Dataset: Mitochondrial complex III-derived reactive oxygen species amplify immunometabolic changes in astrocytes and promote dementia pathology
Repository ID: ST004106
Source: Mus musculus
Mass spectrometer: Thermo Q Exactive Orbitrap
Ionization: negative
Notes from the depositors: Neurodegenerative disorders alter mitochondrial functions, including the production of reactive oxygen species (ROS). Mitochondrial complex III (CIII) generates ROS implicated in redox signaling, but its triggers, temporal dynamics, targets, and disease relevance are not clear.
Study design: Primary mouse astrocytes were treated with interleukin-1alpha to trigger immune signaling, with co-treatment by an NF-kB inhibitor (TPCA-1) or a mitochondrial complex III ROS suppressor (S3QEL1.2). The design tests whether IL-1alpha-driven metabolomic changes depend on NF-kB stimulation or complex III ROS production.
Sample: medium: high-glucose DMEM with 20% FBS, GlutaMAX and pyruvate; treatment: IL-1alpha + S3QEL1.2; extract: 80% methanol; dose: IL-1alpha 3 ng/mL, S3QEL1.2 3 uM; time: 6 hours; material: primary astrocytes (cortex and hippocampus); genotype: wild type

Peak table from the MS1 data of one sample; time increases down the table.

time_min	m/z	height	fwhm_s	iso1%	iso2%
16.40	313.931	3.9e4	55	-	-
16.40	175.108	3.4e4	24	-	-
16.42	232.924	3.3e4	117	-	-
16.42	288.909	2.9e4	60	-	-
16.53	121.040	3.0e4	65	-	-
16.55	253.924	2.8e4	26	-	-
16.64	187.120	9.6e4	25	-	-
16.66	304.067	4.2e4	10	-	-
16.66	286.057	2.8e4	12	-	-
16.66	121.041	2.7e4	57	-	-
16.66	130.957	2.7e4	157	-	-
16.68	135.895	4.5e4	54	-	-
16.74	191.013	2.7e4	30	-	-
16.77	396.854	3.0e4	65	-	-
16.79	112.015	8.0e4	24	-	-
16.81	216.051	2.6e4	14	-	-
16.83	342.044	3.2e5	14	14	-
16.83	419.987	2.0e5	13	21	-
16.83	240.051	1.7e5	18	11	-
16.83	110.025	9.3e4	298	-	-
16.83	483.986	3.5e4	16	-	-
16.83	80.017	2.6e4	12	-	-
16.83	461.989	2.4e4	13	-	-
16.83	402.053	2.4e4	10	-	-
16.85	440.021	1.5e5	14	13	-
16.85	418.039	8.6e4	17	-	-
16.85	462.003	7.3e4	13	-	-
16.85	424.035	6.5e4	16	-	-
16.85	364.026	4.2e4	14	-	-
16.85	440.007	3.4e4	14	-	-
16.85	559.981	3.2e4	12	-	-
16.85	412.869	3.1e4	68	-	-
16.85	358.018	2.5e4	12	-	-
16.85	441.984	2.4e4	9	-	-
16.87	434.851	4.7e4	65	-	-
16.87	280.909	2.9e4	67	-	-
16.87	196.061	2.5e4	40	-	-
16.92	118.927	6.0e4	89	-	-
16.92	316.889	5.7e4	59	-	-
16.92	187.010	2.8e4	96	-	-
16.92	434.864	2.6e4	65	-	-
16.94	114.934	1.0e5	89	-	-
16.94	202.943	3.6e4	34	-	-
16.94	143.916	2.4e4	63	-	-
16.96	192.911	1.6e5	85	-	-
16.96	136.892	1.3e5	95	-	-
16.96	194.915	2.5e4	23	-	-
16.98	229.954	2.9e4	26	-	-
16.98	435.045	2.5e4	14	-	-
17.00	172.970	2.9e4	108	-	-
17.03	238.981	1.2e5	76	-	-
17.03	178.960	5.1e4	70	-	-
17.05	156.912	6.1e4	43	-	-
17.05	298.919	5.3e4	67	-	-
17.05	196.910	4.1e4	55	-	-
17.05	216.853	4.0e4	46	-	-
17.05	158.910	3.3e4	44	-	-
17.05	260.910	2.4e4	65	-	-
17.07	274.872	1.3e5	58	-	-
17.07	197.895	5.7e4	61	-	-
17.07	372.971	3.0e4	62	-	-
17.09	196.903	1.3e5	59	-	-
17.09	410.880	8.0e4	67	-	-
17.09	256.950	4.2e4	68	-	-
17.09	178.884	2.5e4	63	-	-
17.12	117.929	2.3e5	91	-	-
17.12	274.881	4.3e4	57	-	-
17.14	350.861	6.0e4	54	-	-
17.14	238.910	3.9e4	67	-	-
17.14	278.932	3.0e4	57	-	-
17.16	273.883	1.1e5	59	-	-
17.16	312.891	5.8e4	36	-	-
17.16	330.901	5.1e4	40	-	-
17.16	270.889	3.1e4	55	-	-
17.16	352.849	2.8e4	54	-	-
17.16	396.895	2.6e4	66	-	-
17.18	494.867	3.9e4	54	-	-
17.18	176.944	3.1e4	71	-	-
17.20	256.991	1.0e5	171	-	-
17.20	214.981	6.7e4	107	-	-
17.20	200.943	5.2e4	75	-	-
17.23	253.924	2.8e4	37	-	-
17.25	412.862	3.0e4	37	-	-
17.25	402.904	2.5e4	59	-	-
17.27	99.006	2.8e5	231	-	-
17.27	430.873	5.9e4	63	-	-
17.27	432.862	4.9e4	65	-	-
17.27	336.898	3.3e4	58	-	-
17.29	408.890	1.2e5	67	-	-
17.29	95.976	1.1e5	153	-	-
17.29	135.031	4.5e4	91	-	-
17.29	202.029	2.8e4	9	-	-
17.32	260.963	1.2e5	65	-	-
17.32	116.972	6.0e4	72	-	-
17.32	312.903	5.9e4	70	-	-
17.32	394.906	5.1e4	67	-	-
17.32	414.851	4.2e4	63	-	-
17.32	137.941	3.2e4	59	-	-
17.32	380.922	3.1e4	63	-	-
17.32	456.847	2.6e4	65	-	-
17.32	276.931	2.5e4	35	-	-
17.34	112.015	8.0e4	31	-	-
17.34	358.869	3.0e4	66	-	-
17.34	454.845	2.6e4	61	-	-
17.34	330.922	2.4e4	46	-	-
17.36	184.938	2.5e4	41	-	-
17.38	358.940	3.2e4	62	-	-
17.40	292.958	7.5e4	71	-	-
17.40	272.894	4.8e4	39	-	-
17.40	380.934	3.6e4	59	-	-
17.40	320.984	3.6e4	62	-	-
17.43	181.009	9.3e4	68	-	-
17.43	407.902	4.6e4	63	-	-
17.43	180.017	3.9e4	134	-	-
17.43	200.955	3.7e4	65	-	-
17.43	294.905	3.0e4	68	-	-
17.43	424.969	3.0e4	39	-	-
17.43	456.832	2.5e4	65	-	-
17.45	100.986	3.5e4	254	-	-
17.45	388.892	3.1e4	54	-	-
17.47	112.937	1.4e5	15	-	-
17.47	181.947	3.9e4	173	-	-
17.47	284.030	2.7e4	67	-	-
17.49	250.948	9.2e4	72	-	-
17.49	269.941	6.4e4	39	-	-
17.49	236.992	4.2e4	73	-	-
17.49	258.921	2.8e4	70	-	-
17.49	348.912	2.4e4	33	-	-
17.52	137.004	1.7e5	162	-	-
17.52	121.031	7.5e4	267	-	-
17.52	365.031	6.1e4	50	-	-
17.52	196.976	4.5e4	13	-	-
17.52	320.913	4.2e4	65	-	-
17.52	299.002	3.9e4	75	-	-
17.52	246.981	3.7e4	61	-	-
17.52	263.012	2.9e4	58	-	-
17.54	283.028	1.6e5	63	-	-
17.54	298.931	1.3e5	68	-	-
17.54	282.957	1.3e5	65	-	-
17.54	342.966	7.2e4	59	-	-
17.54	305.023	5.0e4	46	-	-
17.54	329.924	3.7e4	63	-	-
17.54	434.928	3.4e4	53	-	-
17.54	330.914	3.0e4	70	-	-
